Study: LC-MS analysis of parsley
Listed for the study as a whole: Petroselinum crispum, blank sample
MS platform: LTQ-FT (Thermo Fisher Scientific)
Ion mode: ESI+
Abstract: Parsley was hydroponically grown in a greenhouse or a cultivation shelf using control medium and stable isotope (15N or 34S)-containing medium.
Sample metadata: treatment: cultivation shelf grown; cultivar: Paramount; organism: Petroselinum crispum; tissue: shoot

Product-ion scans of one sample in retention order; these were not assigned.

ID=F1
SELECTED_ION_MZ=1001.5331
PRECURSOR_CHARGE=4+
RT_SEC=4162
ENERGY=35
n  mz  relative abundance
1  771.1897  33
2  840.5143  54
3  913.8949  27
4  1079.0156  100
5  1080.1589  38
6  1080.8953  93
7  1128.0022  50
8  1129.7422  29
9  1130.4817  80
10  1166.0253  85
11  1166.7401  46
12  1215.1416  72
13  1215.9263  53
14  1369.7623  26

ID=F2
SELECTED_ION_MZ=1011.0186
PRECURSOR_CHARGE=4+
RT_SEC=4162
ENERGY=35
n  mz  relative abundance
1  966.9017  75
2  977.6931  64
3  979.6448  28
4  982.2972  100
5  1099.8311  51
6  1146.9924  26
7  1165.0583  26
8  1165.9719  25
9  1200.8870  85
10  1201.8198  39
11  1336.5889  48
12  1337.5518  25
13  1475.4575  26
14  1527.3218  27

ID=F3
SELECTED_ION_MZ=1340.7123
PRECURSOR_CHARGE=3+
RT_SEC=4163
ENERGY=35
n  mz  relative abundance
1  507.3837  45
2  640.1806  44
3  717.1774  64
4  974.5793  32
5  1031.0273  62
6  1100.5808  39
7  1264.0933  96
8  1269.3666  67
9  1283.6863  46
10  1309.5706  69
11  1479.8317  34
12  1617.6246  100
13  1618.5590  54
14  1626.1530  93

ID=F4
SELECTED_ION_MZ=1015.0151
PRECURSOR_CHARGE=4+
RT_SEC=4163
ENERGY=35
n  mz  relative abundance
1  844.2642  34
2  859.6143  37
3  913.3918  28
4  949.4694  41
5  950.1276  30
6  976.9509  31
7  981.1724  34
8  985.9749  77
9  1080.4231  96
10  1129.7670  54
11  1214.9299  100
12  1215.6289  29
13  1369.5814  85
14  1396.8544  47

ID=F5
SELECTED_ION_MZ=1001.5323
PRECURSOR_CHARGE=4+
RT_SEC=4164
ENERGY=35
n  mz  relative abundance
1  823.7333  52
2  834.3516  43
3  838.5785  44
4  858.6573  43
5  884.4602  42
6  916.7413  74
7  965.1367  100
8  966.2681  82
9  971.8394  38
10  982.6813  95
11  983.6637  100
12  1118.2468  61
13  1138.2054  43
14  1186.1958  49

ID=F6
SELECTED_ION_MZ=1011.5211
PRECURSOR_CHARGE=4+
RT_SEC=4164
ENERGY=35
n  mz  relative abundance
1  942.2997  27
2  952.3361  26
3  966.7563  76
4  973.3881  23
5  977.7937  55
6  979.5819  26
7  982.3420  100
8  1099.9089  42
9  1200.9580  94
10  1201.7018  23
11  1336.4543  60
12  1337.3756  30
13  1475.7629  22
14  1528.1150  22

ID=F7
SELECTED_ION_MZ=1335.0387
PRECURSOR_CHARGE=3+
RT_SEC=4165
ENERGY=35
n  mz  relative abundance
1  584.3262  21
2  1072.9814  28
3  1092.2124  15
4  1129.1711  28
5  1160.2186  14
6  1168.4862  16
7  1370.3444  21
8  1420.9197  79
9  1476.9534  19
10  1477.9374  30
11  1608.8021  26
12  1609.4902  21
13  1619.1534  100
14  1620.0793  32

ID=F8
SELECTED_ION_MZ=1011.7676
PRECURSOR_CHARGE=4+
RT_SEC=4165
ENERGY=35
n  mz  relative abundance
1  966.8855  75
2  973.4995  24
3  977.8833  57
4  982.1868  100
5  982.8011  49
6  1082.3435  26
7  1090.9421  27
8  1099.8750  31
9  1200.8630  67
10  1201.8711  46
11  1266.5027  24
12  1337.0118  44
13  1337.7236  26
14  1527.3485  24

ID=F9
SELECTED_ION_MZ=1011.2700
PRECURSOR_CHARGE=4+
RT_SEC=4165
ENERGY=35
n  mz  relative abundance
1  966.6742  39
2  977.2444  25
3  977.9082  23
4  979.5645  25
5  982.2017  100
6  986.6313  17
7  1099.8163  37
8  1165.4205  19
9  1200.9343  63
10  1279.7655  21
11  1336.5743  31
12  1406.1172  21
13  1475.9883  20
14  1527.2644  17

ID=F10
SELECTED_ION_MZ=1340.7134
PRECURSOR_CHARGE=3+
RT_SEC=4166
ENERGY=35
n  mz  relative abundance
1  1014.8075  22
2  1107.2273  26
3  1377.5634  40
4  1390.0077  32
5  1625.2140  100
6  1691.8585  73

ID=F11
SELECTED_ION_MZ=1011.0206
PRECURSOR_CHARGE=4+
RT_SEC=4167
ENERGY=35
n  mz  relative abundance
1  942.5779  25
2  966.6736  56
3  977.7483  59
4  979.6396  23
5  981.9968  32
6  982.6238  100
7  986.7388  27
8  1099.8013  57
9  1165.4764  26
10  1200.9500  61
11  1201.6339  41
12  1278.2368  24
13  1279.4867  42
14  1336.6429  45

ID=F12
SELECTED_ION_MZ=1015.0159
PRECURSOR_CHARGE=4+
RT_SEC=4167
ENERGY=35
n  mz  relative abundance
1  859.5609  33
2  900.5625  40
3  913.4684  47
4  948.4943  38
5  949.9583  65
6  981.5537  32
7  986.0529  54
8  999.8323  33
9  1080.5503  93
10  1130.1428  37
11  1214.9668  100
12  1369.1793  55
13  1369.9677  33
14  1396.2196  27

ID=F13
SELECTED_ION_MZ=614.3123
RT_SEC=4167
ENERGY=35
n  mz  relative abundance
1  232.2402  19
2  353.3750  21
3  371.3997  22
4  476.3043  21
5  514.2632  24
6  543.0781  18
7  569.9210  58
8  577.6320  24
9  578.5431  36
10  582.3908  20
11  583.3150  33
12  593.0613  28
13  595.2523  100
14  596.2301  70

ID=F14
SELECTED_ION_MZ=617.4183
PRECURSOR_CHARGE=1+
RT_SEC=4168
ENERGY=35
n  mz  relative abundance
1  197.1311  4
2  207.2148  3
3  221.0825  13
4  223.1825  4
5  287.2797  3
6  299.3378  6
7  391.4534  3
8  419.3828  3
9  505.5002  3
10  511.5570  6
11  525.4971  100
12  563.2708  3
13  581.3120  7
14  599.4812  48

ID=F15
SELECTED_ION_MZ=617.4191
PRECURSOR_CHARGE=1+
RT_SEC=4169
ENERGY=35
n  mz  relative abundance
1  209.0792  3
2  221.2421  12
3  225.2825  5
4  233.1276  4
5  247.0788  3
6  287.3135  3
7  299.3094  4
8  364.4087  5
9  377.3834  3
10  459.4202  3
11  511.3665  7
12  525.4983  100
13  581.5497  8
14  599.4534  37

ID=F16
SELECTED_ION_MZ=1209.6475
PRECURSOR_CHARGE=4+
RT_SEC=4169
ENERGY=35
n  mz  relative abundance
1  814.8334  69
2  866.6272  58
3  902.6333  45
4  917.4799  49
5  1001.1942  100
6  1028.3488  78
7  1046.6631  49
8  1047.6270  57
9  1049.0393  92
10  1119.8384  40
11  1137.6469  53
12  1160.5022  95
13  1166.8759  67
14  1173.9537  47

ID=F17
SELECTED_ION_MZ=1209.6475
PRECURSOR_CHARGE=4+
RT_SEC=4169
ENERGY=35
n  mz  relative abundance
1  553.9385  44
2  654.5668  100
3  754.4473  75
4  861.2345  44
5  951.6405  42
6  978.8680  19
7  1114.7184  40
8  1127.8718  49
9  1166.4449  24
10  1174.2565  38
11  1284.0774  34
12  1382.5707  28
13  1532.0408  29
14  1756.6791  31

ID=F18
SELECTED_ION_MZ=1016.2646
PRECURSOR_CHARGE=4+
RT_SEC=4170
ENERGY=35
n  mz  relative abundance
1  859.8179  50
2  900.5736  55
3  913.8453  44
4  950.2634  65
5  981.5071  64
6  986.6187  45
7  1080.4407  96
8  1081.4430  88
9  1130.3870  89
10  1214.7656  45
11  1215.4659  100
12  1264.9014  42
13  1369.7084  86
14  1371.1055  51

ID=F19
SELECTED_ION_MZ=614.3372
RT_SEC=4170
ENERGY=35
n  mz  relative abundance
1  345.7800  11
2  357.0363  27
3  360.6786  11
4  475.2652  14
5  522.0964  22
6  539.7228  16
7  550.9928  19
8  554.7785  10
9  555.4503  19
10  567.7057  23
11  570.2013  15
12  591.6265  16
13  595.3592  100
14  596.3721  57

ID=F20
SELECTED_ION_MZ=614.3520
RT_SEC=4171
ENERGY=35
n  mz  relative abundance
1  399.2926  17
2  433.3227  18
3  522.8190  20
4  530.1793  21
5  546.5699  32
6  548.1686  43
7  553.5146  21
8  565.3566  25
9  569.5060  21
10  581.3609  17
11  595.3889  100
12  596.3183  83
13  598.1699  48
14  607.6050  19

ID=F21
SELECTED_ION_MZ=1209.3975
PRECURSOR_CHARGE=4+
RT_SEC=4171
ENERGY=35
n  mz  relative abundance
1  654.6326  34
2  941.2194  69
3  985.4231  34
4  1029.7615  36
5  1047.3381  68
6  1047.9966  55
7  1130.1558  48
8  1156.4341  100
9  1164.4839  82
10  1173.5099  35
11  1191.6274  88
12  1320.7017  79
13  1351.8695  39
14  1452.5988  38

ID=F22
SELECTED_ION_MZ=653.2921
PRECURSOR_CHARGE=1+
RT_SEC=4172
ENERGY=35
n  mz  relative abundance
1  271.1782  100
2  272.1103  86
3  273.0845  31
4  441.3163  39
5  519.1538  18
6  520.1334  61
7  521.3276  46
8  566.1646  14
9  606.6663  10
10  620.4337  31
11  621.3565  10
12  634.3494  25
13  635.3879  45
14  636.4452  14

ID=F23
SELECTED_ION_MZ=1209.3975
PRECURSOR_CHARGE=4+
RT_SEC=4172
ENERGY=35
n  mz  relative abundance
1  473.4748  24
2  492.3105  19
3  524.2311  19
4  807.5664  16
5  863.7118  46
6  866.1857  23
7  994.8378  16
8  1028.6394  23
9  1046.9236  100
10  1133.5581  21
11  1172.8309  46
12  1191.7303  22
13  1192.7272  22
14  1407.8976  90

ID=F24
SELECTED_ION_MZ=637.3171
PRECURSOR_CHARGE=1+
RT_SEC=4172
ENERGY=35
n  mz  relative abundance
1  425.2282  100
2  426.3523  2
3  453.2991  42
4  454.2118  1
5  609.5106  2
6  618.4778  1
7  619.3143  4

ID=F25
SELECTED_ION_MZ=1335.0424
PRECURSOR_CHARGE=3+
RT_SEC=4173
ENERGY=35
n  mz  relative abundance
1  509.0580  23
2  606.3259  100
3  631.3545  30
4  1162.0188  81
5  1370.4360  66
6  1429.5913  23
7  1512.2266  62
8  1559.9500  34
9  1592.4320  88
10  1609.1232  40
11  1610.1874  52
12  1617.6562  22
13  1618.3068  48
14  1748.8656  71

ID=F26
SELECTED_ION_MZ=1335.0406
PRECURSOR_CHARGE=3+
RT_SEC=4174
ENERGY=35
n  mz  relative abundance
1  624.3093  21
2  771.2795  22
3  794.3355  14
4  1007.4305  14
5  1070.8997  14
6  1146.6089  18
7  1167.6566  19
8  1317.4651  17
9  1370.4706  41
10  1419.7760  16
11  1476.1132  100
12  1608.5353  54
13  1609.9043  20
14  1617.9877  46

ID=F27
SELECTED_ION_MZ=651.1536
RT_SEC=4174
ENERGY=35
n  mz  relative abundance
1  271.0482  100
2  313.2442  1
3  403.1570  1
4  433.1760  5
5  475.1680  3
6  501.0170  1
7  519.1684  65
8  528.6891  1
9  565.2160  4
10  619.4676  9
11  632.4117  3
12  633.2678  3

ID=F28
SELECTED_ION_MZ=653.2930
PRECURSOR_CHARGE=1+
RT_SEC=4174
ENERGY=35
n  mz  relative abundance
1  271.1375  100
2  272.1705  93
3  273.1542  19
4  441.2679  45
5  469.3322  18
6  519.0583  39
7  520.1464  92
8  521.0824  58
9  567.4453  10
10  572.7598  10
11  598.9685  10
12  620.4811  46
13  634.3675  20
14  635.3933  27

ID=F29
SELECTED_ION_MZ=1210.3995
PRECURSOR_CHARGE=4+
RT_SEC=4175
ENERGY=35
n  mz  relative abundance
1  460.6231  44
2  744.5745  53
3  932.1752  26
4  1034.6591  26
5  1047.6938  100
6  1064.3710  32
7  1102.5328  24
8  1124.3942  24
9  1170.9624  43
10  1255.9263  57
11  1306.6536  25
12  1366.8090  38
13  1476.0988  53
14  1658.5829  25

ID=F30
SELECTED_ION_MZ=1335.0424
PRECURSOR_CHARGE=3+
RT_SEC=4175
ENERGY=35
n  mz  relative abundance
1  771.4194  23
2  895.5763  37
3  993.7692  34
4  1146.5804  100
5  1155.7676  97
6  1159.3152  38
7  1172.3030  59
8  1317.9686  33
9  1475.8242  90
10  1598.0547  26
11  1609.6996  24
12  1610.3900  42
13  1617.4574  26
14  1922.1508  35
